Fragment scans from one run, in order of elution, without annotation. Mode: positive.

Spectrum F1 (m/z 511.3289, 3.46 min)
mz: 133.085 abundance: 100
mz: 503.322 abundance: 48
mz: 502.815 abundance: 47
mz: 89.062 abundance: 42
mz: 177.114 abundance: 42
mz: 494.294 abundance: 37
mz: 505.287 abundance: 35
mz: 243.150 abundance: 24
mz: 511.326 abundance: 24
mz: 239.147 abundance: 23
mz: 134.088 abundance: 22
mz: 480.817 abundance: 19
mz: 219.122 abundance: 18
mz: 221.142 abundance: 18
mz: 318.697 abundance: 17
mz: 144.076 abundance: 17
mz: 175.114 abundance: 17
mz: 439.898 abundance: 15

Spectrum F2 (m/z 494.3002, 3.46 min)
mz: 89.061 abundance: 100
mz: 133.086 abundance: 84
mz: 177.110 abundance: 56
mz: 494.298 abundance: 49
mz: 265.163 abundance: 46
mz: 221.142 abundance: 33
mz: 155.101 abundance: 32
mz: 395.221 abundance: 25
mz: 439.268 abundance: 20
mz: 479.245 abundance: 20
mz: 199.118 abundance: 19
mz: 441.280 abundance: 18
mz: 488.300 abundance: 17
mz: 432.285 abundance: 17
mz: 149.021 abundance: 15
mz: 203.129 abundance: 15
mz: 266.164 abundance: 15
mz: 211.015 abundance: 15

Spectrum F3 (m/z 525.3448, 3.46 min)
mz: 133.086 abundance: 100
mz: 89.060 abundance: 90
mz: 177.111 abundance: 86
mz: 221.136 abundance: 45
mz: 523.282 abundance: 39
mz: 523.771 abundance: 37
mz: 525.337 abundance: 33
mz: 243.158 abundance: 29
mz: 265.168 abundance: 22
mz: 516.325 abundance: 19
mz: 252.168 abundance: 19
mz: 485.304 abundance: 17
mz: 517.313 abundance: 17
mz: 353.082 abundance: 17
mz: 353.208 abundance: 16
mz: 483.281 abundance: 16
mz: 309.194 abundance: 15
mz: 240.108 abundance: 15

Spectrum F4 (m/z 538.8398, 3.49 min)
mz: 537.321 abundance: 100
mz: 333.063 abundance: 97
mz: 193.050 abundance: 51
mz: 237.076 abundance: 32
mz: 334.064 abundance: 31
mz: 536.269 abundance: 28
mz: 89.060 abundance: 24
mz: 228.123 abundance: 22
mz: 520.247 abundance: 21
mz: 133.072 abundance: 20
mz: 519.244 abundance: 18
mz: 535.828 abundance: 16
mz: 238.079 abundance: 15
mz: 133.093 abundance: 15
mz: 134.085 abundance: 13
mz: 335.055 abundance: 11
mz: 177.108 abundance: 10
mz: 537.258 abundance: 8

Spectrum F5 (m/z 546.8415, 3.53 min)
mz: 133.087 abundance: 100
mz: 177.109 abundance: 66
mz: 89.063 abundance: 27
mz: 221.140 abundance: 19
mz: 397.249 abundance: 19
mz: 545.276 abundance: 17
mz: 526.495 abundance: 15
mz: 529.311 abundance: 15
mz: 309.206 abundance: 14
mz: 546.838 abundance: 14
mz: 181.091 abundance: 14
mz: 90.064 abundance: 13
mz: 239.145 abundance: 13
mz: 379.207 abundance: 13
mz: 538.822 abundance: 13
mz: 102.064 abundance: 13
mz: 425.955 abundance: 13
mz: 265.159 abundance: 13

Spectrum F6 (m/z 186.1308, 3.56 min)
mz: 163.114 abundance: 100
mz: 145.106 abundance: 40
mz: 130.963 abundance: 34
mz: 181.962 abundance: 31
mz: 100.965 abundance: 23
mz: 97.079 abundance: 22
mz: 169.136 abundance: 19
mz: 139.113 abundance: 17
mz: 168.038 abundance: 9

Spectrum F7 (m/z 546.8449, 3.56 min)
mz: 133.087 abundance: 100
mz: 544.320 abundance: 62
mz: 199.120 abundance: 56
mz: 228.128 abundance: 52
mz: 529.337 abundance: 51
mz: 147.047 abundance: 50
mz: 221.138 abundance: 50
mz: 235.155 abundance: 49
mz: 380.134 abundance: 49
mz: 93.072 abundance: 47
mz: 101.057 abundance: 47
mz: 187.100 abundance: 47
mz: 494.291 abundance: 46
mz: 438.173 abundance: 45
mz: 524.297 abundance: 45
mz: 357.191 abundance: 44
mz: 113.057 abundance: 43
mz: 518.252 abundance: 43

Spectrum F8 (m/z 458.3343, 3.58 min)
mz: 441.297 abundance: 100
mz: 458.337 abundance: 86
mz: 205.143 abundance: 42
mz: 228.123 abundance: 40
mz: 177.100 abundance: 38
mz: 219.156 abundance: 34
mz: 442.315 abundance: 32
mz: 115.078 abundance: 29
mz: 161.114 abundance: 29
mz: 215.131 abundance: 27
mz: 151.097 abundance: 27
mz: 367.229 abundance: 27
mz: 141.088 abundance: 25
mz: 133.094 abundance: 25
mz: 209.136 abundance: 25
mz: 253.128 abundance: 24
mz: 147.103 abundance: 23
mz: 412.195 abundance: 22

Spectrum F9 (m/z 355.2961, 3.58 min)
mz: 355.301 abundance: 100
mz: 252.233 abundance: 25
mz: 155.104 abundance: 22
mz: 183.144 abundance: 17
mz: 204.147 abundance: 17
mz: 227.108 abundance: 16
mz: 298.992 abundance: 15
mz: 173.118 abundance: 15
mz: 265.040 abundance: 14
mz: 339.223 abundance: 14
mz: 243.164 abundance: 10
mz: 188.045 abundance: 10
mz: 267.987 abundance: 7
mz: 253.233 abundance: 5
mz: 314.153 abundance: 5
mz: 309.198 abundance: 4

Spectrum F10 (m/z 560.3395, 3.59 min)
mz: 228.122 abundance: 100
mz: 133.088 abundance: 81
mz: 177.110 abundance: 70
mz: 89.061 abundance: 67
mz: 407.282 abundance: 52
mz: 221.136 abundance: 47
mz: 481.250 abundance: 45
mz: 337.219 abundance: 41
mz: 510.016 abundance: 40
mz: 276.115 abundance: 38
mz: 291.134 abundance: 38
mz: 174.102 abundance: 34
mz: 271.165 abundance: 34
mz: 127.036 abundance: 33
mz: 546.273 abundance: 32
mz: 268.060 abundance: 32
mz: 247.082 abundance: 30
mz: 266.165 abundance: 30

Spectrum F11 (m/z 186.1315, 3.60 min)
mz: 186.131 abundance: 100
mz: 163.111 abundance: 38
mz: 164.114 abundance: 33
mz: 145.101 abundance: 28
mz: 127.096 abundance: 28
mz: 169.126 abundance: 23
mz: 141.023 abundance: 19
mz: 101.063 abundance: 17
mz: 81.067 abundance: 16
mz: 161.938 abundance: 16
mz: 164.044 abundance: 7

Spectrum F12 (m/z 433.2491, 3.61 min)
mz: 228.121 abundance: 100
mz: 227.124 abundance: 32
mz: 229.130 abundance: 11
mz: 166.093 abundance: 11
mz: 144.075 abundance: 10
mz: 431.221 abundance: 10
mz: 371.133 abundance: 9
mz: 373.172 abundance: 9
mz: 237.134 abundance: 9
mz: 415.667 abundance: 9
mz: 89.060 abundance: 9
mz: 320.180 abundance: 8
mz: 297.191 abundance: 8
mz: 133.092 abundance: 8
mz: 294.184 abundance: 8
mz: 291.194 abundance: 7
mz: 215.061 abundance: 7
mz: 416.227 abundance: 7

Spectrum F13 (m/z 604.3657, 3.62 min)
mz: 133.086 abundance: 100
mz: 177.111 abundance: 91
mz: 89.060 abundance: 77
mz: 221.142 abundance: 60
mz: 604.371 abundance: 44
mz: 131.072 abundance: 41
mz: 199.131 abundance: 31
mz: 177.134 abundance: 25
mz: 601.846 abundance: 23
mz: 602.306 abundance: 20
mz: 243.147 abundance: 18
mz: 397.253 abundance: 17
mz: 265.162 abundance: 17
mz: 166.089 abundance: 17
mz: 569.621 abundance: 17
mz: 179.116 abundance: 17
mz: 593.368 abundance: 17
mz: 207.059 abundance: 16

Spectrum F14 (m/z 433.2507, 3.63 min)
mz: 228.119 abundance: 100
mz: 133.085 abundance: 84
mz: 177.112 abundance: 36
mz: 175.098 abundance: 30
mz: 221.140 abundance: 28
mz: 89.061 abundance: 25
mz: 155.101 abundance: 24
mz: 309.190 abundance: 17
mz: 227.128 abundance: 16
mz: 276.156 abundance: 16
mz: 243.144 abundance: 15
mz: 284.146 abundance: 15
mz: 199.124 abundance: 13
mz: 334.143 abundance: 11
mz: 396.128 abundance: 11
mz: 369.656 abundance: 11
mz: 97.065 abundance: 11
mz: 400.692 abundance: 11

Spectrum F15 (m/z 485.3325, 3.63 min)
mz: 103.075 abundance: 100
mz: 177.121 abundance: 60
mz: 147.104 abundance: 57
mz: 191.124 abundance: 47
mz: 115.067 abundance: 35
mz: 115.081 abundance: 35
mz: 221.140 abundance: 34
mz: 297.183 abundance: 33
mz: 468.315 abundance: 32
mz: 101.060 abundance: 31
mz: 118.085 abundance: 31
mz: 188.125 abundance: 31
mz: 472.103 abundance: 29
mz: 427.290 abundance: 29
mz: 129.074 abundance: 28
mz: 242.048 abundance: 28
mz: 244.080 abundance: 28
mz: 247.046 abundance: 28

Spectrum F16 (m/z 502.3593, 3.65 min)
mz: 502.361 abundance: 100
mz: 228.119 abundance: 51
mz: 296.178 abundance: 47
mz: 485.342 abundance: 41
mz: 500.344 abundance: 25
mz: 486.330 abundance: 24
mz: 323.203 abundance: 21
mz: 457.145 abundance: 20
mz: 205.145 abundance: 19
mz: 237.167 abundance: 19
mz: 239.147 abundance: 17
mz: 409.285 abundance: 14
mz: 189.056 abundance: 14
mz: 410.054 abundance: 14
mz: 283.202 abundance: 14
mz: 247.154 abundance: 14
mz: 233.152 abundance: 12
mz: 453.106 abundance: 12

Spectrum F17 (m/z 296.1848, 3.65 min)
mz: 296.183 abundance: 100
mz: 80.948 abundance: 10
mz: 233.157 abundance: 10
mz: 169.100 abundance: 10
mz: 138.129 abundance: 9
mz: 273.952 abundance: 8
mz: 294.197 abundance: 8
mz: 155.007 abundance: 7
mz: 257.254 abundance: 7
mz: 217.985 abundance: 6
mz: 149.026 abundance: 4
mz: 277.303 abundance: 3

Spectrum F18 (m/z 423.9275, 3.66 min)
mz: 133.084 abundance: 100
mz: 177.107 abundance: 46
mz: 265.174 abundance: 45
mz: 146.096 abundance: 43
mz: 131.074 abundance: 42
mz: 189.122 abundance: 41
mz: 89.057 abundance: 40
mz: 155.098 abundance: 39
mz: 296.192 abundance: 37
mz: 395.697 abundance: 35
mz: 197.109 abundance: 33
mz: 360.050 abundance: 26
mz: 365.211 abundance: 26
mz: 366.138 abundance: 25
mz: 133.109 abundance: 24
mz: 310.141 abundance: 24
mz: 254.112 abundance: 24
mz: 377.193 abundance: 24

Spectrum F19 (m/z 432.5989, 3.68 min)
mz: 228.119 abundance: 100
mz: 133.087 abundance: 64
mz: 177.113 abundance: 53
mz: 89.059 abundance: 23
mz: 124.084 abundance: 12
mz: 178.118 abundance: 12
mz: 229.122 abundance: 10
mz: 221.137 abundance: 9
mz: 198.130 abundance: 9
mz: 134.090 abundance: 9
mz: 199.130 abundance: 9
mz: 371.234 abundance: 8
mz: 146.094 abundance: 8
mz: 145.097 abundance: 8
mz: 153.087 abundance: 8
mz: 261.099 abundance: 8
mz: 430.181 abundance: 8
mz: 293.200 abundance: 8

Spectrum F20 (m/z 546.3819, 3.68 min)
mz: 546.384 abundance: 100
mz: 529.356 abundance: 71
mz: 103.073 abundance: 34
mz: 147.103 abundance: 18
mz: 531.369 abundance: 18
mz: 175.124 abundance: 15
mz: 538.442 abundance: 14
mz: 544.363 abundance: 14
mz: 161.118 abundance: 14
mz: 205.143 abundance: 14
mz: 351.252 abundance: 13
mz: 301.067 abundance: 13
mz: 161.083 abundance: 12
mz: 489.685 abundance: 11
mz: 258.969 abundance: 11
mz: 535.270 abundance: 11
mz: 453.305 abundance: 10
mz: 339.280 abundance: 9

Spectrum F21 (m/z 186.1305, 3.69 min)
mz: 186.130 abundance: 100
mz: 163.116 abundance: 81
mz: 145.102 abundance: 47
mz: 145.930 abundance: 14
mz: 167.103 abundance: 12
mz: 75.028 abundance: 12
mz: 100.063 abundance: 11
mz: 168.110 abundance: 10
mz: 143.933 abundance: 10
mz: 139.986 abundance: 10
mz: 144.082 abundance: 9
mz: 164.942 abundance: 9
mz: 140.077 abundance: 8
mz: 164.106 abundance: 8
mz: 163.080 abundance: 8
mz: 127.111 abundance: 7
mz: 103.055 abundance: 6
mz: 163.939 abundance: 6

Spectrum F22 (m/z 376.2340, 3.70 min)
mz: 188.128 abundance: 100
mz: 358.225 abundance: 37
mz: 324.968 abundance: 14
mz: 127.113 abundance: 13
mz: 282.203 abundance: 12
mz: 99.044 abundance: 12
mz: 241.154 abundance: 12
mz: 135.051 abundance: 11
mz: 249.034 abundance: 11
mz: 107.083 abundance: 11
mz: 172.167 abundance: 10
mz: 321.259 abundance: 10
mz: 278.844 abundance: 9
mz: 239.158 abundance: 9
mz: 374.196 abundance: 9
mz: 243.931 abundance: 9
mz: 197.983 abundance: 8
mz: 282.320 abundance: 8

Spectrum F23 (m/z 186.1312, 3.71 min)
mz: 186.131 abundance: 100
mz: 163.112 abundance: 41
mz: 127.095 abundance: 29
mz: 145.104 abundance: 25
mz: 164.118 abundance: 23
mz: 167.107 abundance: 12
mz: 163.950 abundance: 11
mz: 128.951 abundance: 11
mz: 170.114 abundance: 11
mz: 151.116 abundance: 10
mz: 90.058 abundance: 3
mz: 127.125 abundance: 3

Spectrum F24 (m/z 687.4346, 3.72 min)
mz: 687.428 abundance: 100
mz: 133.085 abundance: 56
mz: 89.062 abundance: 23
mz: 177.116 abundance: 22
mz: 682.945 abundance: 22
mz: 679.418 abundance: 21
mz: 461.662 abundance: 20
mz: 681.399 abundance: 18
mz: 449.789 abundance: 17
mz: 87.048 abundance: 15
mz: 396.162 abundance: 14
mz: 657.043 abundance: 13
mz: 679.912 abundance: 13
mz: 615.347 abundance: 12
mz: 199.121 abundance: 12
mz: 683.375 abundance: 12
mz: 394.170 abundance: 11
mz: 132.075 abundance: 11

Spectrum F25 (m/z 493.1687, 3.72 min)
mz: 493.168 abundance: 100
mz: 221.136 abundance: 39
mz: 491.245 abundance: 35
mz: 177.112 abundance: 34
mz: 144.081 abundance: 31
mz: 246.139 abundance: 30
mz: 89.061 abundance: 29
mz: 481.921 abundance: 25
mz: 265.150 abundance: 24
mz: 189.041 abundance: 23
mz: 219.097 abundance: 21
mz: 391.194 abundance: 21
mz: 197.149 abundance: 21
mz: 475.242 abundance: 21
mz: 263.134 abundance: 20
mz: 107.068 abundance: 20
mz: 431.225 abundance: 19
mz: 313.143 abundance: 19

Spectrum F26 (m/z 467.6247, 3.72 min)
mz: 133.086 abundance: 100
mz: 177.111 abundance: 90
mz: 89.061 abundance: 65
mz: 221.138 abundance: 43
mz: 102.068 abundance: 15
mz: 243.153 abundance: 15
mz: 265.166 abundance: 14
mz: 232.128 abundance: 14
mz: 199.125 abundance: 14
mz: 327.199 abundance: 11
mz: 155.099 abundance: 11
mz: 397.242 abundance: 10
mz: 393.207 abundance: 10
mz: 124.079 abundance: 9
mz: 117.088 abundance: 9
mz: 309.189 abundance: 9
mz: 131.066 abundance: 8
mz: 219.118 abundance: 7

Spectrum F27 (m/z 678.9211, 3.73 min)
mz: 133.088 abundance: 100
mz: 103.040 abundance: 81
mz: 177.109 abundance: 72
mz: 677.318 abundance: 56
mz: 360.008 abundance: 53
mz: 627.442 abundance: 49
mz: 268.131 abundance: 45
mz: 455.179 abundance: 45
mz: 147.064 abundance: 44
mz: 350.216 abundance: 43
mz: 203.149 abundance: 41
mz: 449.316 abundance: 41
mz: 338.216 abundance: 40
mz: 449.784 abundance: 38
mz: 520.233 abundance: 38
mz: 215.139 abundance: 37
mz: 171.108 abundance: 37
mz: 294.195 abundance: 37

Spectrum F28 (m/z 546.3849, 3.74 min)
mz: 546.384 abundance: 100
mz: 87.045 abundance: 33
mz: 529.346 abundance: 29
mz: 544.372 abundance: 21
mz: 530.353 abundance: 18
mz: 476.896 abundance: 16
mz: 177.110 abundance: 16
mz: 467.181 abundance: 15
mz: 83.022 abundance: 14
mz: 261.181 abundance: 14
mz: 387.204 abundance: 13
mz: 105.100 abundance: 13
mz: 281.719 abundance: 13
mz: 99.078 abundance: 12
mz: 208.112 abundance: 12
mz: 531.359 abundance: 12
mz: 533.302 abundance: 12
mz: 183.148 abundance: 12

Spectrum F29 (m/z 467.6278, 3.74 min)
mz: 133.086 abundance: 100
mz: 221.141 abundance: 50
mz: 453.266 abundance: 36
mz: 89.060 abundance: 31
mz: 464.249 abundance: 22
mz: 80.053 abundance: 21
mz: 177.110 abundance: 20
mz: 159.115 abundance: 17
mz: 215.125 abundance: 16
mz: 365.173 abundance: 16
mz: 175.095 abundance: 15
mz: 309.185 abundance: 15
mz: 448.330 abundance: 15
mz: 363.162 abundance: 15
mz: 424.711 abundance: 14
mz: 155.097 abundance: 14
mz: 437.242 abundance: 13
mz: 243.154 abundance: 13

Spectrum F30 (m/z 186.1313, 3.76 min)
mz: 163.115 abundance: 100
mz: 186.129 abundance: 80
mz: 145.104 abundance: 60
mz: 146.105 abundance: 32
mz: 167.150 abundance: 17
mz: 143.960 abundance: 14
mz: 181.125 abundance: 13
mz: 164.120 abundance: 11
mz: 168.111 abundance: 10
mz: 145.137 abundance: 10
mz: 144.919 abundance: 9
mz: 103.056 abundance: 9
mz: 163.942 abundance: 8

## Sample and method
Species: Homo sapiens
MS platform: maXis
Preparation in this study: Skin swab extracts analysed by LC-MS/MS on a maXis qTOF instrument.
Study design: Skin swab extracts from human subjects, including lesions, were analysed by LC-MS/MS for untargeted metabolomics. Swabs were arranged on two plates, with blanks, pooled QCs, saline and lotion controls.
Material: skin swab extract
Dataset: skin swabs
Accession: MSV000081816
